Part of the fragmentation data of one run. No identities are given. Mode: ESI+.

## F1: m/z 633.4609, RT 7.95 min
633.452; 100
630.279; 1
629.770; 1
615.746; 1
608.188; 1
563.264; 2
523.258; 1
503.337; 1
478.176; 1
379.150; 1
362.926; 1
314.216; 1
313.271; 1
174.028; 2

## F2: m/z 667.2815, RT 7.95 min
667.272; 100
664.826; 10
663.461; 10
593.236; 11
573.284; 10
566.253; 30
548.235; 13
539.261; 12
521.215; 47
511.227; 17
465.208; 13
422.848; 10
313.155; 11
226.948; 12

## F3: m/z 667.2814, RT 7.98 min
667.275; 100
665.453; 6
665.258; 4
623.276; 4
593.248; 5
567.256; 7
566.255; 5
549.247; 8
533.250; 4
527.296; 4
523.234; 5
522.229; 11
521.219; 9
226.948; 5

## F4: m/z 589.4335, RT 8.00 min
589.428; 100
586.482; 1
571.230; 1
541.138; 1
524.306; 1
426.137; 1
393.242; 1
393.204; 1
359.072; 1
329.144; 1
307.165; 1
269.142; 1
259.215; 1
127.035; 1

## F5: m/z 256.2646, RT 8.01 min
256.261; 100
234.953; 3
231.056; 3
218.006; 5
214.917; 5
213.094; 4
189.161; 7
185.125; 5
178.986; 2
166.944; 3
121.972; 4
113.955; 4

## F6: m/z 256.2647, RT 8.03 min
256.263; 100
231.931; 5
227.217; 5
214.911; 4
214.013; 7
208.077; 5
197.923; 5
195.881; 5
193.045; 5
188.980; 6
186.919; 5
165.907; 4
135.128; 5
102.088; 5

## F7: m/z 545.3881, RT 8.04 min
543.325; 82
502.110; 84
475.013; 88
434.232; 90
428.111; 86
417.203; 86
389.281; 78
338.914; 82
327.204; 86
288.928; 78
251.041; 96
239.109; 100
218.995; 86
109.098; 82

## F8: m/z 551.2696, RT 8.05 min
551.264; 100
549.495; 6
548.856; 5
545.904; 5
539.343; 5
534.254; 6
533.248; 15
523.271; 8
493.245; 4
463.205; 12
461.222; 5
409.241; 4
408.203; 4
237.104; 5

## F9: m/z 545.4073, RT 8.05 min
545.403; 100
511.304; 5
505.918; 4
500.974; 5
485.249; 4
439.750; 4
431.764; 5
359.182; 5
353.296; 5
349.051; 5
345.206; 4
217.164; 4
207.059; 4
140.066; 4

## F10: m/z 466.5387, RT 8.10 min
466.534; 100
450.659; 6
446.213; 6
441.901; 6
421.208; 6
407.241; 6
406.230; 7
404.471; 6
339.145; 6
324.011; 8
298.086; 7
294.127; 6
242.282; 6
166.091; 9

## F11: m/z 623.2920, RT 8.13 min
623.284; 100
621.364; 2
607.230; 2
563.256; 3
562.251; 13
561.245; 30
547.265; 2
546.251; 3
533.244; 3
518.262; 3
516.246; 3
474.232; 2
177.108; 2
130.077; 2

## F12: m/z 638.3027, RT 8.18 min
638.297; 100
635.463; 8
622.293; 10
621.291; 48
620.286; 73
547.252; 13
546.246; 10
531.254; 7
530.259; 8
518.258; 8
503.251; 16
502.233; 10
501.229; 8
488.214; 8

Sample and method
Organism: Cyanobacteria
Instrument: maXis
Preparation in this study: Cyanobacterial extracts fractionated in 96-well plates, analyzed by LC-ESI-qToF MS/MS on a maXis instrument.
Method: LC-ESI-qToF MS/MS, maXis
Project: Cyanobacteria
Repository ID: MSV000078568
